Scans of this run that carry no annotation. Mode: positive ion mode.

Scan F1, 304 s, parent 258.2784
strong (>30%): 258.2783
medium (5-30%): 107.0934 129.0859 139.0725 178.0745 181.1304 185.1389 203.1730 223.0683 239.1103

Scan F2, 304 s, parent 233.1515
strong (>30%): 87.0456 171.1377 172.0960 233.1510
medium (5-30%): 132.0435 175.0999 186.0571 191.1103 198.9475 215.1235

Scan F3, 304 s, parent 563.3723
strong (>30%): 563.3696
medium (5-30%): 177.0524 184.0693 185.1308 211.1328 219.1367 307.1488 371.1496 372.1498 561.3410

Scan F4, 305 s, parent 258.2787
strong (>30%): 258.2788
medium (5-30%): 123.0814 137.1333 161.1311 198.2190
weak (<5%): 95.0856 97.1017 125.9898 201.0560 210.0682

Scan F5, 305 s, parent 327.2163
strong (>30%): 121.0991 137.0949 153.0962 263.2010 273.1803 275.1983 291.1914 308.1943 309.2073 327.2140

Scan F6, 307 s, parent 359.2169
strong (>30%): 357.2594
medium (5-30%): 159.1143 197.0815 205.9908 263.0904 280.8267 299.1771 305.1833 343.2211 359.2163

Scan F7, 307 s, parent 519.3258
strong (>30%): 519.3265
medium (5-30%): 95.0895 231.1329 249.1489 277.1045 291.1615 419.2452 501.3111 504.2977 517.3118

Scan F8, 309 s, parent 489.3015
strong (>30%): 489.3003
medium (5-30%): 111.0464 119.0892 143.1057 175.1130 201.1266 233.1107 253.1059 360.1723 379.2219

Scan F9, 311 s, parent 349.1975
strong (>30%): 91.0582 109.1025 143.1057 213.1220 287.2141 309.0471 313.2147 333.2994 347.1784 349.2019

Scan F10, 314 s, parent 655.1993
strong (>30%): 653.3188 655.2007
medium (5-30%): 333.2089 335.2152 391.2185 401.1399 464.1501 470.1570 637.3939 653.3788

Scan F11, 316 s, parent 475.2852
strong (>30%): 475.2864
medium (5-30%): 135.0785 211.0635 227.1247 228.0514 283.1504 323.2562 455.2610 473.2629 473.2996

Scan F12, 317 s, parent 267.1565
strong (>30%): 267.1585
medium (5-30%): 90.9824 109.1067 167.1073 186.1148 223.1664 244.1164 249.1852 251.1664 251.1993

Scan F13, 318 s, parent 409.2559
strong (>30%): 409.2562
medium (5-30%): 88.0558 223.1410 269.1313 271.1801 279.1231 289.2075 293.2787 319.2266 377.2003

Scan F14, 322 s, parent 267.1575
strong (>30%): 267.1548
medium (5-30%): 95.0839 111.1178 141.1264 145.1009 169.1975 171.1102 203.1223 225.1534 249.1386

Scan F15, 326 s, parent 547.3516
strong (>30%): 545.3399 547.3556
medium (5-30%): 327.1101 335.2193 357.1979 387.2365 423.2606 431.2809 529.3424 544.3223

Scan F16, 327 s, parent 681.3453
strong (>30%): 681.3464
medium (5-30%): 227.1355 267.1219 354.2097 367.2070 369.2289 644.3576 679.3236 679.3641 679.3937

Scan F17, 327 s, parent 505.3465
strong (>30%): 503.3366 505.3502
medium (5-30%): 143.1081 212.1422 279.1960 315.1723 317.1754 335.2169 485.3182 487.3307

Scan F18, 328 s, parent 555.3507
strong (>30%): 99.0450 193.1237 209.1547 227.1291 305.1696 353.2040 399.2335 439.3369 553.3054 555.3531

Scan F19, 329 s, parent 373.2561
strong (>30%): 268.2644 269.2678 373.2574
medium (5-30%): 211.2040 371.3254
weak (<5%): 137.0660 229.1156 245.0896 270.2744 365.1358

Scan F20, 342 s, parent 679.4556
strong (>30%): 679.4567
medium (5-30%): 184.0724 299.1945 333.1962 335.2187 415.2537 663.3644 676.3519 677.3876 677.4588

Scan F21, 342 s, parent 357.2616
strong (>30%): 355.2806 357.2608
medium (5-30%): 97.0675 101.0503 105.0684 196.0726 249.2275 279.2286 279.2533 308.1636

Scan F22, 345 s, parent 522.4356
strong (>30%): 240.2671 522.4361
medium (5-30%): 211.1357 231.1216 241.2701 243.1884 519.3176 520.3417
weak (<5%): 109.1066 176.1537

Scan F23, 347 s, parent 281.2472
strong (>30%): 85.1053 93.0688 109.0963 111.1152 115.0732 139.1781 167.1093 241.0912 245.2266 281.2505

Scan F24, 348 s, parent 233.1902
strong (>30%): 172.0947 233.1902
medium (5-30%): 87.0428 151.0737 159.0894 161.0942 166.0547 174.0781 189.0958 217.1566

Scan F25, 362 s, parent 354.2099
strong (>30%): 313.1807 331.1961
medium (5-30%): 121.0986 123.0792 161.1287 185.0271 245.2256 263.2356 332.1993 333.1913

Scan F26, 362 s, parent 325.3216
strong (>30%): 325.3232
medium (5-30%): 95.0848 133.0964 159.1269 204.1121 206.1993 273.2627 277.1742 291.2359 323.1756

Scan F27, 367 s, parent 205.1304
strong (>30%): 205.1320
medium (5-30%): 87.0419 117.0694 125.0212 160.0487 164.1185 169.0965 178.1211 186.1033 192.0818

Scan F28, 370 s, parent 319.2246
strong (>30%): 319.2228
medium (5-30%): 81.0717 85.0668 178.0931 272.2130 284.2052 301.2130 303.2556 310.1596 317.2054

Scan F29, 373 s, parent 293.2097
strong (>30%): 293.2085
medium (5-30%): 89.0639 113.0582 135.0808 151.0958 192.1451 229.0703 251.1236 255.1088 275.2023

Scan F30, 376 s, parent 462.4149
strong (>30%): 268.3022 462.4146
medium (5-30%): 235.2038 269.3020 295.2267 407.3272 419.1803 429.3213 443.2480 445.3241

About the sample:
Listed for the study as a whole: Homo sapiens, environmental samples
Mass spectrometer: maXis
Preparation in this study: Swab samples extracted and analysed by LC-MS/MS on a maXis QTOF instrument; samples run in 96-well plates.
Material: house floor surface
Title: Amazon skin and environmental samples
Tags: Amazon, skin, environment
